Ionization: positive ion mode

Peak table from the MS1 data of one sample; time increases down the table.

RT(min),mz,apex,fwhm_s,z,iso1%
15.65,686.636,6.8e1,7,-,-
15.65,384.340,6.7e1,5,-,-
15.65,555.445,5.2e1,8,-,-
15.65,710.606,5.1e1,4,-,-
15.65,406.330,3.9e1,5,-,-
15.65,689.661,3.8e1,6,-,-
15.65,368.301,3.6e1,7,-,-
15.66,556.456,1.5e2,4,-,-
15.66,611.616,6.7e1,5,-,-
15.66,698.626,5.9e1,6,-,-
15.66,569.572,5.8e1,3,-,-
15.66,245.882,5.6e1,14,-,-
15.66,471.354,4.1e1,7,-,-
15.66,660.475,3.9e1,9,-,-
15.67,542.437,1.4e2,5,-,-
15.67,573.487,1.2e2,4,-,-
15.67,571.473,1.0e2,4,-,-
15.67,541.538,1.0e2,14,-,-
15.67,456.447,9.6e1,9,-,-
15.67,595.590,8.3e1,3,-,-
15.67,652.645,7.8e1,15,-,-
15.67,474.392,7.5e1,5,-,-
15.67,625.633,5.7e1,5,-,-
15.67,419.327,5.0e1,24,-,-
15.67,790.575,4.8e1,6,-,-
15.68,481.443,1.2e2,29,-,-
15.68,587.522,1.0e2,11,-,-
15.68,662.632,1.0e2,17,-,-
15.68,517.432,9.4e1,7,-,-
15.68,545.471,8.7e1,2,-,-
15.68,690.652,7.5e1,9,-,-
15.68,377.292,4.8e1,3,-,-
15.68,702.664,4.4e1,18,-,-
15.68,611.509,4.3e1,5,-,-
15.68,678.230,3.8e1,4,-,-
15.69,621.594,1.1e2,17,-,-
15.69,554.441,7.2e1,5,-,-
15.69,688.655,6.8e1,12,-,-
15.69,556.571,6.5e1,11,-,-
15.69,596.487,5.1e1,4,-,-
15.69,420.353,4.7e1,5,-,-
15.69,575.402,4.3e1,4,-,-
15.69,349.270,4.1e1,4,-,-
15.69,685.616,3.7e1,3,-,-
15.69,438.383,1.4e2,16,-,-
15.69,598.510,1.2e2,6,-,-
15.69,467.424,9.9e1,6,-,-
15.69,446.342,7.5e1,4,-,-
15.70,493.446,1.2e2,9,-,-
15.70,462.399,9.1e1,9,-,-
15.70,631.574,8.8e1,8,-,-
15.70,501.403,6.6e1,9,-,-
15.70,798.522,5.7e1,3,-,-
15.70,458.462,4.7e1,16,-,-
15.70,406.337,4.4e1,5,-,-
15.70,444.445,3.6e1,8,-,-
15.71,568.565,1.5e2,16,1,41
15.71,463.390,8.3e1,18,-,-
15.71,447.356,7.8e1,8,-,-
15.71,514.427,7.1e1,4,-,-
15.71,485.481,6.2e1,6,-,-
15.71,434.363,6.1e1,8,-,-
15.71,704.512,4.6e1,3,-,-
15.72,589.533,1.4e2,22,-,-
15.72,612.519,1.2e2,5,-,-
15.72,601.525,1.0e2,13,-,-
15.72,512.402,9.6e1,8,-,-
15.72,462.395,9.5e1,22,-,-
15.72,599.508,9.4e1,11,-,-
15.72,609.601,9.0e1,8,-,-
15.72,441.363,8.8e1,4,-,-
15.72,499.494,8.4e1,22,-,-
15.72,141.962,7.7e1,6,-,-
15.72,500.403,7.3e1,21,-,-
15.72,384.347,5.7e1,9,-,-
15.73,628.547,1.4e2,11,1,51
15.73,609.591,1.0e2,6,-,-
15.73,141.987,8.9e1,4,-,-
15.73,657.585,6.8e1,3,-,-
15.73,675.646,5.1e1,7,-,-
15.73,407.333,4.9e1,4,-,-
15.73,716.679,4.8e1,5,-,-
15.73,707.460,4.3e1,4,-,-
15.73,494.803,3.9e1,8,-,-
15.74,593.567,1.5e2,4,-,-
15.74,630.576,1.4e2,7,-,-
15.74,505.440,1.1e2,12,-,-
15.74,467.418,1.0e2,9,-,-
15.74,656.585,8.9e1,3,-,-
15.74,528.541,8.1e1,4,-,-
15.74,611.605,7.6e1,6,-,-
15.74,698.604,7.3e1,7,-,-
15.74,503.429,7.2e1,8,-,-
15.74,474.396,6.8e1,12,-,-
15.74,442.432,4.9e1,4,-,-
15.74,716.694,3.6e1,5,-,-
15.75,452.402,1.4e2,58,-,-
15.75,545.470,1.1e2,7,-,-
15.75,587.510,1.1e2,5,-,-
15.75,502.421,1.0e2,14,-,-
15.75,366.311,8.3e1,13,-,-
15.75,641.573,7.8e1,5,-,-
15.75,527.415,7.4e1,5,-,-
15.75,652.660,7.0e1,2,-,-
15.75,393.313,4.0e1,13,-,-
15.75,457.449,3.6e1,15,-,-
15.75,567.551,1.5e2,8,-,-
15.75,144.986,1.2e2,5,-,-
15.75,423.353,9.9e1,9,-,-
15.75,617.562,9.9e1,18,-,-
15.75,421.342,7.4e1,14,-,-
15.75,485.472,7.4e1,3,-,-
15.75,704.680,6.3e1,13,-,-
15.75,472.473,5.2e1,10,-,-
15.75,429.313,5.0e1,10,-,-
15.75,697.611,3.9e1,6,-,-
15.75,341.281,3.8e1,7,-,-
15.76,585.496,1.0e2,5,-,-
15.76,659.594,7.5e1,4,-,-
15.76,661.624,6.9e1,13,-,-
15.77,533.472,1.5e2,14,-,-
15.77,542.437,1.4e2,5,-,-
15.77,650.635,1.3e2,2,-,-
15.77,559.484,1.1e2,21,-,-
15.77,643.564,8.4e1,3,-,-
15.77,451.392,8.3e1,7,-,-
15.77,640.559,8.0e1,5,-,-
15.77,568.453,8.0e1,4,-,-
15.77,663.637,7.4e1,6,-,-
15.77,514.419,7.2e1,10,-,-
15.77,616.449,7.2e1,5,-,-
15.77,501.401,6.6e1,7,-,-
15.77,397.335,6.3e1,11,-,-
15.77,691.657,5.7e1,3,-,-
15.77,273.163,4.9e1,4,-,-
15.77,149.025,4.8e1,37,-,-
15.77,680.679,4.7e1,4,-,-
15.77,630.458,4.2e1,6,-,-
15.77,428.403,4.1e1,5,-,-
15.77,717.530,3.6e1,4,-,-
15.78,445.319,1.1e2,9,-,-
15.78,746.541,9.7e1,6,1,67
15.78,684.588,8.6e1,4,-,-
15.78,668.597,7.7e1,12,-,-
15.78,394.345,5.7e1,4,-,-
15.78,412.379,5.2e1,3,-,-
15.78,415.296,5.1e1,5,-,-
15.78,539.406,3.9e1,5,-,-
15.79,702.523,1.3e2,8,-,-
15.79,397.211,1.2e2,9,-,-
15.79,186.984,9.3e1,5,-,-
15.79,391.282,8.4e1,23,-,-
15.79,597.594,7.8e1,19,-,-
15.79,353.278,5.9e1,4,-,-
15.79,659.491,5.7e1,11,-,-
15.79,660.468,5.2e1,6,-,-
15.80,547.488,1.5e2,44,-,-
15.80,584.505,1.5e2,4,-,-
15.80,503.419,8.6e1,15,-,-
15.80,380.325,7.1e1,21,-,-
15.80,595.468,5.7e1,5,-,-
15.80,396.220,5.1e1,10,-,-
15.80,718.679,4.8e1,4,-,-
15.80,687.649,4.3e1,6,-,-
15.80,354.189,3.9e1,3,-,-
15.81,601.519,1.3e2,6,-,-
15.81,571.472,1.3e2,11,-,-
15.81,702.529,1.2e2,14,-,-
15.81,609.444,1.1e2,5,-,-
15.81,485.376,1.0e2,15,-,-
15.81,439.382,8.2e1,5,-,-
15.81,515.414,8.0e1,11,-,-
15.81,583.582,7.7e1,8,-,-
15.81,540.425,7.6e1,15,-,-
15.81,408.353,6.9e1,9,-,-
15.81,780.470,6.4e1,5,-,-
15.81,100.013,5.3e1,12,-,-
15.81,471.351,4.9e1,6,-,-
15.81,352.297,4.6e1,10,-,-
15.81,834.589,4.5e1,4,-,-
15.81,738.633,4.0e1,4,-,-
15.81,644.596,1.3e2,11,1,55
15.81,790.510,1.3e2,4,-,-
15.81,497.477,1.1e2,6,-,-
15.81,527.525,1.1e2,23,-,-
15.81,489.410,9.1e1,4,-,-
15.81,487.377,8.8e1,5,-,-
15.81,613.524,8.5e1,5,-,-
15.81,366.315,8.3e1,5,-,-
15.81,411.354,8.1e1,8,-,-
15.81,791.526,6.5e1,4,-,-
15.81,795.520,3.8e1,6,-,-
15.81,785.441,3.7e1,3,-,-
15.82,664.652,1.0e2,26,-,-
15.82,649.622,8.2e1,10,-,-
15.82,421.346,7.6e1,5,-,-
15.82,808.522,6.3e1,7,-,-
15.82,850.555,6.1e1,3,-,-
15.82,667.584,3.9e1,4,-,-
15.82,423.207,3.7e1,3,-,-
